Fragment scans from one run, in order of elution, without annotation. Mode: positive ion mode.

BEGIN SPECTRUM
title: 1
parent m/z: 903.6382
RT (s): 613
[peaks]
135.0030  60; 139.0654  45; 158.9688  101; 226.9532  759; 268.2936  49
362.9273  103; 430.9212  188; 498.8901  57; 566.8991  58; 578.2880  53
822.6578  47; 832.6091  59; 832.6785  72; 835.6425  1000; 836.5793  180
836.6544  686; 837.6200  76; 837.6569  163; 838.6383  99; 848.6534  53
901.6067  56; 901.6738  153
END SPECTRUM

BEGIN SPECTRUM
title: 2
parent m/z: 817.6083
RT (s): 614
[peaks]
135.0070  104; 158.9626  87; 181.1683  49; 184.0739  48; 216.9264  125
226.9477  248; 255.1263  59; 270.9572  106; 270.9805  241; 352.9008  51
362.0152  51; 362.9247  76; 419.3481  49; 814.6722  57; 815.4549  51
817.6153  1000
END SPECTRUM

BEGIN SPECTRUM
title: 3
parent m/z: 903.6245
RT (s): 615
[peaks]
134.9971  81; 216.9245  71; 226.9502  734; 227.9507  55; 270.9774  94
294.9326  77; 301.1259  48; 328.9029  60; 362.9277  238; 430.9141  257
666.4725  54; 832.6298  69; 833.6607  67; 835.6422  1000; 836.5135  66
836.6370  729; 837.6153  126; 837.6594  317; 848.6581  86; 858.5790  58
901.6287  96; 901.6728  134
END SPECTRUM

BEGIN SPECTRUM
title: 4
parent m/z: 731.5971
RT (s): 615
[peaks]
134.9917  41; 158.9607  76; 226.9492  164; 333.2084  67; 335.2168  1000
336.1792  50; 336.2219  232; 667.4979  57; 729.5479  75; 729.5883  45
729.6387  50; 731.5999  656
END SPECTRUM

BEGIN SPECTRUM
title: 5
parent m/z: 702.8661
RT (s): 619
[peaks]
158.9622  185; 184.0717  574; 185.0742  82; 202.0863  67; 226.9506  1000
285.1590  129; 286.1594  47; 294.9371  49; 362.9286  104; 632.5695  58
699.5446  68
END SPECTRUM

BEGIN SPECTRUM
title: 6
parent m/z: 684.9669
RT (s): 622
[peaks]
167.0546  371; 200.9501  168; 216.9241  209; 221.0822  195; 223.0600  249
225.0419  312; 226.9504  539; 239.0923  752; 240.0972  290; 285.0114  199
299.0573  195; 300.0616  214; 319.2276  265; 355.0684  957; 356.0638  217
357.0688  185; 359.0300  1000; 360.0278  467; 361.0251  279; 429.0863  855
430.0885  642; 431.0915  252
END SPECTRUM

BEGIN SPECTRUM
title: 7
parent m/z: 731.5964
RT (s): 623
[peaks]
135.0016  82; 158.9568  73; 200.9434  78; 226.9066  63; 226.9523  388
249.1447  55; 320.9582  55; 325.8972  52; 327.2288  53; 333.2087  85
334.2089  75; 335.2176  1000; 336.0822  63; 336.2191  174; 337.2355  71
362.9233  82; 392.8778  51; 394.8844  52; 650.3846  55; 729.5830  81
729.6404  104; 731.5944  624
END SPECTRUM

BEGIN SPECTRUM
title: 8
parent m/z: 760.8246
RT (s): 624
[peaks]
133.0857  67; 158.9619  312; 200.9486  148; 216.9211  629; 218.9246  180
226.8927  76; 226.9523  1000; 227.9442  64; 244.9584  84; 270.9554  64
270.9830  61; 284.8970  76; 286.9448  60; 294.9299  108; 331.2174  247
352.8858  176; 362.9233  138; 365.2327  114; 420.8815  116; 421.8976  68
422.8849  105; 457.2389  62
END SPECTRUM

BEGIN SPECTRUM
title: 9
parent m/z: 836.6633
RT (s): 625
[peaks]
158.9466  47; 158.9655  87; 197.1115  29; 226.9506  617; 294.9355  60
362.9211  146; 430.9179  65; 566.8811  33; 836.6588  1000
END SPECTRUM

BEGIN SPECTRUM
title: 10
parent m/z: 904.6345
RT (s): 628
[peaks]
158.9594  97; 226.9485  539; 294.9358  103; 362.9258  193; 430.9131  200
498.9052  47; 566.9004  40; 835.6346  150; 836.6545  1000; 837.6603  420
838.6130  74; 838.6619  160
END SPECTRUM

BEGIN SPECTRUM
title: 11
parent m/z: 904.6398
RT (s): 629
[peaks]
158.9611  155; 226.9511  680; 294.9389  105; 362.9229  181; 430.9111  170
835.5579  87; 835.6248  136; 835.6594  150; 836.4376  77; 836.6528  1000
837.5542  72; 837.6556  580; 838.6426  232; 858.6271  56
END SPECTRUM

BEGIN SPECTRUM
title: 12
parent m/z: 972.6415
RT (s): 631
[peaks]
158.9617  78; 218.9143  59; 226.9515  628; 270.9756  70; 294.9396  131
314.9956  48; 352.2234  48; 362.9264  245; 420.8963  69; 430.9124  312
485.2318  48; 498.8957  124; 566.8427  53; 627.8727  47; 635.8658  68
835.6374  171; 836.5296  142; 836.6656  1000; 837.5753  134; 837.6703  327
838.6765  171; 840.6503  51
END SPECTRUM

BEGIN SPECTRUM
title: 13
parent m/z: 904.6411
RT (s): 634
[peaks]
226.9504  314; 294.9130  66; 294.9386  51; 362.9219  287; 430.9098  310
431.9137  63; 498.9071  106; 566.8815  133; 634.8671  56; 835.6365  118
836.6581  1000; 837.5144  41; 837.6521  485; 838.6605  139; 839.6779  41
901.6613  42
END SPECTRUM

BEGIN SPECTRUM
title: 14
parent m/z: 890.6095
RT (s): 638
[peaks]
158.9685  79; 186.1284  61; 216.9276  71; 226.9487  1000; 227.9530  125
270.9724  75; 294.9357  201; 352.8786  56; 362.9276  63; 409.7538  53
430.9103  82; 474.9243  60; 484.9495  62; 616.5485  77; 617.5147  76
617.5663  114; 684.7783  53; 822.6439  99; 823.6960  58; 886.6445  70
887.7169  71; 888.5612  60
END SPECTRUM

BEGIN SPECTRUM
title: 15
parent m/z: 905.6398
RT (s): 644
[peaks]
158.9625  62; 226.9503  466; 294.9376  67; 362.9031  108; 430.9105  177
441.2628  47; 836.6484  353; 837.4898  86; 837.6566  1000; 838.5295  49
838.6604  515; 839.5675  41; 839.6710  144
END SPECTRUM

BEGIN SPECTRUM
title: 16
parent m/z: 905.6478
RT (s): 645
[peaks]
158.9637  61; 226.9501  444; 294.9352  81; 362.9264  119; 430.9083  97
836.5508  55; 836.6600  122; 837.4659  58; 837.6582  1000; 838.6630  467
839.6656  190; 840.6769  41
END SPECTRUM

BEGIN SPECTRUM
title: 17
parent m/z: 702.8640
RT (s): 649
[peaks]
158.9634  229; 184.0713  361; 226.9487  1000; 227.9382  44; 286.1581  40
294.9290  78; 362.9296  89
END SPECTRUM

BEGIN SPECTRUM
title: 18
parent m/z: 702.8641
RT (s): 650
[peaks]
158.9637  309; 184.0741  357; 226.9503  1000; 362.9151  102
END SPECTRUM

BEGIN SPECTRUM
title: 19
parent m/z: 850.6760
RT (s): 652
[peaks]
162.0452  33; 165.0808  31; 181.1044  33; 218.9320  30; 226.9493  118
304.0246  36; 314.9737  30; 329.9598  30; 359.0498  30; 362.9315  38
373.1367  33; 376.9456  31; 713.5895  170; 714.5870  58; 850.6716  1000
END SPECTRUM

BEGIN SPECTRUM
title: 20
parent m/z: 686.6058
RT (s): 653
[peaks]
135.0065  42; 158.9659  84; 226.9501  49; 317.1134  57; 317.1457  113
317.2084  1000; 318.2079  189; 364.3364  49; 376.3363  50; 616.5625  44
652.6125  90; 653.5992  83; 684.6393  127; 686.6014  751
END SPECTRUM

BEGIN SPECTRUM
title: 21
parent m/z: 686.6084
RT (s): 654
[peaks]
161.1314  91; 285.1605  71; 317.1306  65; 317.2058  1000; 318.1796  84
318.2114  287; 319.2000  46; 616.5663  41; 617.5494  46; 652.5968  70
653.5748  58; 684.5807  64; 684.6307  126; 686.6047  798
END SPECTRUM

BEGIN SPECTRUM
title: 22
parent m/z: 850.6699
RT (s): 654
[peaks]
99.0801  45; 158.9521  22; 175.0182  23; 220.0939  22; 226.9506  71
306.8572  23; 317.2011  35; 487.3163  22; 711.4928  22; 713.5764  41
714.5730  29; 850.6721  1000
END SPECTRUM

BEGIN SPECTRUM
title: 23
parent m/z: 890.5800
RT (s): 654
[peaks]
147.0939  49; 158.9634  688; 159.9701  49; 175.9536  44; 196.1104  53
224.9674  46; 226.9518  1000; 233.1727  73; 316.0228  42; 411.1635  77
686.5804  125; 687.5950  46; 687.6503  43; 688.6218  127; 689.6055  57
824.4898  44; 887.5391  56
END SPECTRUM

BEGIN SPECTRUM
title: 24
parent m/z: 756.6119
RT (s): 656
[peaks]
216.9286  59; 226.9550  66; 270.9734  56; 619.5204  54; 686.4196  60
686.4966  79; 686.6091  716; 687.5233  62; 687.6119  376; 688.5179  113
688.6125  1000; 689.6272  431; 690.6252  74
END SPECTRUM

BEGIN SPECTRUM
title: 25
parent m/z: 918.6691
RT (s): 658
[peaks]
134.9993  54; 158.9616  123; 200.9465  54; 216.9283  63; 226.9137  46
226.9514  293; 270.9758  45; 306.8948  40; 609.3948  45; 850.6748  1000
851.6887  542; 852.4999  40; 852.6576  145; 915.6285  49
END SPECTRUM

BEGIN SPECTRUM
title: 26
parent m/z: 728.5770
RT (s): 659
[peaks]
146.9810  57; 216.9197  52; 226.9483  101; 317.1978  94; 330.2057  75
333.2000  100; 542.4026  45; 542.4541  68; 542.4922  95; 543.4774  52
657.6130  53; 660.4898  110; 660.5865  1000; 661.5888  446; 662.5970  428
663.6031  104; 666.4783  104; 667.4825  49; 685.3994  75; 685.4406  175
686.4394  107; 687.4368  56
END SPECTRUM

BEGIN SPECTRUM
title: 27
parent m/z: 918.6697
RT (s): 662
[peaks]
135.0045  62; 158.9636  60; 199.0833  45; 226.9506  252; 294.9408  44
378.9113  72; 430.9010  47; 850.3807  41; 850.6774  1000; 851.5748  94
851.6774  362; 852.6107  57; 852.6846  152; 872.6661  67
END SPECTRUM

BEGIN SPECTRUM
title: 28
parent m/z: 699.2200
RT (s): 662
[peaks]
158.9591  130; 184.0691  125; 226.9515  1000; 270.9805  64; 294.9431  130
362.9174  161; 430.9088  129; 630.5810  106
END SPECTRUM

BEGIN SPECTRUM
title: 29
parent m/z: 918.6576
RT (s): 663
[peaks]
135.0063  60; 158.9622  242; 175.0351  61; 226.9533  440; 307.9985  50
308.9599  68; 420.8575  63; 609.3611  94; 660.5981  57; 850.5398  70
850.5918  233; 850.6710  1000; 851.4329  63; 851.5598  57; 851.6758  733
852.6918  189; 872.6395  77
END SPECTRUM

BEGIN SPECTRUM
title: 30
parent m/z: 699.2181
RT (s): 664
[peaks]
135.0005  69; 158.9619  175; 184.0729  72; 226.9494  1000; 270.9792  75
285.1589  74; 294.9388  120; 362.9218  189; 430.9012  106; 630.5812  167
631.5863  109
END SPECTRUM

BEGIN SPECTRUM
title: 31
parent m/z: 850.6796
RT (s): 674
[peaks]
134.9804  51; 134.9994  54; 140.0734  49; 158.9612  120; 177.0011  44
226.9321  143; 226.9487  141; 270.9778  68; 271.9860  53; 276.9587  56
308.0253  45; 310.9958  49; 312.0431  49; 362.9228  69; 430.9222  48
693.3962  49; 713.5760  104; 734.8528  43; 767.4854  45; 850.6768  1000
END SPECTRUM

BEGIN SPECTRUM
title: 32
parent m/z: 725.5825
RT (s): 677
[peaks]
135.0054  67; 146.9749  82; 158.9643  56; 216.9135  70; 226.9506  203
270.9753  127; 317.1530  109; 317.2058  1000; 318.1909  76; 318.2162  145
319.2216  76; 542.5016  340; 543.4588  61; 543.5026  112; 660.6002  86
666.4855  166; 667.5071  58; 685.4177  123; 685.4467  170; 686.3961  66
686.4454  99; 725.5727  427
END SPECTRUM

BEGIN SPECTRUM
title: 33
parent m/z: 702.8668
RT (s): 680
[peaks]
158.9607  199; 184.0558  68; 184.0711  94; 226.9503  1000; 294.9365  76
362.9257  118; 430.9146  40
END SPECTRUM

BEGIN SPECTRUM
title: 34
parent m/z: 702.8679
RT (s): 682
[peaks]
158.9616  234; 184.0731  240; 226.9514  1000; 294.9380  49; 362.9254  85
END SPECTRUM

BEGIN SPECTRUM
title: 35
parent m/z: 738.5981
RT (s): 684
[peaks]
135.0015  119; 200.9483  54; 226.9489  261; 270.9689  91; 294.9416  46
313.9797  47; 319.2366  48; 336.8971  41; 362.8975  55; 362.9271  59
365.0272  46; 430.9147  49; 630.4878  44; 670.4796  104; 670.6083  1000
671.6056  489; 672.6131  126; 674.5572  55; 674.5901  72; 734.5983  47
END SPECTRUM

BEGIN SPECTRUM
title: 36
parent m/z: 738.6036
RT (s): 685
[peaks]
134.9991  76; 158.9611  74; 226.9488  262; 270.9718  51; 362.9195  44
670.5018  64; 670.6092  1000; 671.4275  53; 671.6141  356; 672.5659  75
672.6266  152; 674.5690  61; 674.6138  76
END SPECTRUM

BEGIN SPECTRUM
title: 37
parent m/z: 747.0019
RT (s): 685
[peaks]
135.0017  467; 200.9426  330; 226.9571  355; 268.9417  70; 270.9759  1000
271.9782  150; 315.2312  159; 336.9299  185; 336.9913  69; 338.9607  69
339.0104  101; 404.8987  126; 406.9155  104; 452.3660  144; 472.8848  96
474.9386  138; 675.6151  171; 676.6072  114; 676.6375  134; 677.5873  75
677.6225  76; 743.5499  102
END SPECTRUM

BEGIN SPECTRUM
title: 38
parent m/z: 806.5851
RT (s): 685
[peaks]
158.9634  86; 226.9482  312; 270.9777  105; 397.0277  43; 670.4849  77
670.6104  1000; 671.5073  60; 671.6183  437; 672.5663  44; 672.6226  102
674.5915  116
END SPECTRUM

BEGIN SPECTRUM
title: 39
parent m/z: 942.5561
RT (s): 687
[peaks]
158.9646  286; 226.9498  1000; 227.9547  43; 294.9315  90; 362.9184  45
670.6039  150
END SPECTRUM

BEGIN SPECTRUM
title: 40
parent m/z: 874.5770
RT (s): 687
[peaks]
158.9627  827; 226.9517  1000; 227.9552  72; 270.9631  42; 362.9045  51
430.9283  45; 670.5809  139; 671.6066  129
END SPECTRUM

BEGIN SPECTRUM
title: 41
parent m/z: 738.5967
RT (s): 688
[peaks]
226.9548  79; 670.6109  1000; 671.6140  496; 672.6151  110; 674.5945  55
END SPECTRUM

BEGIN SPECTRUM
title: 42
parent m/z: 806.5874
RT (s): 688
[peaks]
226.9549  45; 670.6095  1000; 671.6173  478; 672.6193  143; 674.5850  48
END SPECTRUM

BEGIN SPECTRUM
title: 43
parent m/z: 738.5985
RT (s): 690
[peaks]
670.6111  1000; 671.6174  449; 672.6223  109; 674.6124  41
END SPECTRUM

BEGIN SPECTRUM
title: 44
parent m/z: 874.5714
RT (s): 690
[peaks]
158.9624  813; 226.9513  1000; 670.5034  57; 670.6124  218; 671.6142  100
END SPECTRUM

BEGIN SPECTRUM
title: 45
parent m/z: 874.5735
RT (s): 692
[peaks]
158.9635  664; 226.9500  1000; 670.6194  213; 671.6149  93; 672.6177  46
END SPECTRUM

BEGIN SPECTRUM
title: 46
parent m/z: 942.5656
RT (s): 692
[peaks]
158.9632  258; 226.9496  1000; 227.9549  48; 294.9375  81; 670.6136  123
671.6089  46
END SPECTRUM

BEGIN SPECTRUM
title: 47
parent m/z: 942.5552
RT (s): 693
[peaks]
158.9615  300; 226.9519  1000; 228.9567  41; 294.9353  162; 670.6094  214
671.6002  64
END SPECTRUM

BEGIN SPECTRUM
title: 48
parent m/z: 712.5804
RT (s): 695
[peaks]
200.9565  73; 202.9870  41; 226.9488  157; 315.1936  145; 317.2149  55
320.2269  59; 641.5923  49; 644.3789  51; 644.4290  137; 644.5931  1000
645.4995  94; 645.5927  457; 646.5420  55; 646.5925  71; 646.6238  110
END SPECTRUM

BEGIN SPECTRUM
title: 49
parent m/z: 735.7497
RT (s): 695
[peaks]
158.9649  65; 226.9521  300; 294.9442  45; 670.6076  1000; 671.6092  328
733.6107  46
END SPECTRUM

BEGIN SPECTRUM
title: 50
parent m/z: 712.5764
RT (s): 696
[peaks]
107.9661  47; 174.0127  52; 226.9278  40; 226.9533  82; 260.9135  44
270.9660  58; 315.1888  91; 317.2129  63; 372.9571  46; 443.2745  42
644.4250  44; 644.5960  1000; 645.5872  286; 646.5923  145; 712.5740  82
END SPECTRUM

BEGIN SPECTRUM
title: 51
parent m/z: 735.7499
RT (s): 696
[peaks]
226.9505  298; 270.9747  64; 362.9282  91; 430.9099  73; 670.6064  1000
671.5267  59; 671.6127  286; 733.5944  41
END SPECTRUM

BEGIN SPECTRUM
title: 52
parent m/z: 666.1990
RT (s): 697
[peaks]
135.0060  79; 158.9626  344; 176.0650  102; 216.9307  105; 226.9495  1000
294.9463  73; 311.2524  108; 311.2917  258; 312.2705  79; 312.3042  76
324.8928  111; 342.8941  82; 362.8997  98; 362.9371  114; 392.8777  87
459.0369  75; 498.8649  72
END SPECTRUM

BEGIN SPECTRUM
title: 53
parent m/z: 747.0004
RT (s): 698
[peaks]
135.0011  152; 158.9558  67; 200.9472  143; 226.9515  496; 269.9800  71
270.9730  1000; 272.9901  78; 315.2221  64; 336.8716  73; 336.9188  156
338.9679  71; 404.9062  77; 405.9533  70; 406.9312  117; 406.9599  100
474.9358  93; 476.9342  63; 675.6166  145; 676.6149  166; 677.6219  98
743.6329  93; 744.6005  108
END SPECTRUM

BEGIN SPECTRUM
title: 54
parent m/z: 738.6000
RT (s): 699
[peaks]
158.9594  59; 226.9503  223; 317.2033  44; 319.2317  42; 362.9124  52
670.4716  87; 670.6080  1000; 671.4112  43; 671.4828  41; 671.6139  367
672.6216  87; 674.6112  49
END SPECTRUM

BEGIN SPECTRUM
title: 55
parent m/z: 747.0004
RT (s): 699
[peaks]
117.0903  50; 176.0668  52; 200.9526  184; 226.8758  47; 226.9266  90
226.9506  300; 256.9693  46; 270.9762  1000; 271.9807  59; 294.9432  62
336.8469  51; 336.9121  82; 362.9220  46; 373.2309  45; 404.9155  92
406.9424  159; 472.8889  92; 474.9129  61; 676.6344  65; 743.5998  48
744.6109  90; 745.4265  47
END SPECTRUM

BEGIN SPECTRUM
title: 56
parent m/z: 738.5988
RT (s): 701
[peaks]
226.9505  430; 270.9731  58; 294.9381  49; 433.2374  45; 670.4888  89
670.6080  1000; 671.5142  146; 671.6082  556; 672.6053  124; 674.5494  67
674.5933  115; 699.5494  45; 736.6417  45
END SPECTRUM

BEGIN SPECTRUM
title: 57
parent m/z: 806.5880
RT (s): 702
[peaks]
113.0619  47; 158.9621  94; 176.0595  55; 226.9184  91; 226.9523  287
270.9750  50; 298.0337  40; 362.8860  48; 362.9170  112; 430.9173  148
670.4152  74; 670.4815  113; 670.6095  1000; 671.5524  121; 671.6117  586
672.5810  66; 672.6214  130; 674.5931  86; 741.6008  53
END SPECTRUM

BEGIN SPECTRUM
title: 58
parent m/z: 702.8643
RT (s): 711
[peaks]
158.9633  195; 184.0718  120; 226.9490  1000; 227.9547  57; 294.9337  67
317.2088  118; 362.9272  89
END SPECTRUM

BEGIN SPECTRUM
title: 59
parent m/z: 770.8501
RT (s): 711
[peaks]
158.9607  211; 226.9483  1000; 294.9368  83; 362.9214  169; 430.9062  86
END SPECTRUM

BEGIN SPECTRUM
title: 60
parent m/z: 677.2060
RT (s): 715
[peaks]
134.9802  77; 135.0000  361; 158.9370  69; 158.9667  77; 200.9521  411
226.9188  74; 226.9518  378; 270.1539  54; 270.9762  1000; 271.9759  62
310.9742  76; 336.9033  80; 336.9355  214; 340.9602  52; 404.9172  55
406.9409  125; 673.6557  59; 674.6089  165
END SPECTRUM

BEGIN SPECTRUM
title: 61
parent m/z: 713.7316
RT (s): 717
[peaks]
158.9580  234; 200.9175  87; 226.9507  305; 235.0066  76; 270.9781  128
294.9387  184; 301.2011  70; 317.2050  496; 319.2229  384; 536.0265  67
644.6000  127; 645.5765  73; 645.6124  85; 711.3792  107; 711.5675  1000
END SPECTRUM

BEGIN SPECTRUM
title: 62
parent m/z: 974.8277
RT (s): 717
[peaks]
158.9646  219; 216.9129  45; 226.9006  41; 226.9503  1000; 227.9509  44
270.9695  91; 294.9395  271; 298.0227  47; 362.9258  508; 430.9088  402
431.9179  66; 498.9055  132; 566.8854  118; 634.8764  95
END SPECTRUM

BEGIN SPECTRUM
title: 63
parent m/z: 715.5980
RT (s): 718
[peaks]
134.9958  73; 158.9655  91; 226.9550  470; 243.9441  81; 301.2091  126
306.9091  56; 309.9613  47; 317.2029  267; 318.2103  214; 319.1496  52
319.2249  1000; 320.2005  152; 321.2260  79; 343.2196  71; 362.9164  67
402.2683  50; 447.8947  58; 644.5936  120; 712.5286  107; 712.5754  263
713.5775  140; 715.6029  683
END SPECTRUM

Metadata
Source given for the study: animalia
Instrument: maXis
Preparation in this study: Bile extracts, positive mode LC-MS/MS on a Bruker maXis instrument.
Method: positive mode LC-MS/MS, maXis
Material: bile
Title: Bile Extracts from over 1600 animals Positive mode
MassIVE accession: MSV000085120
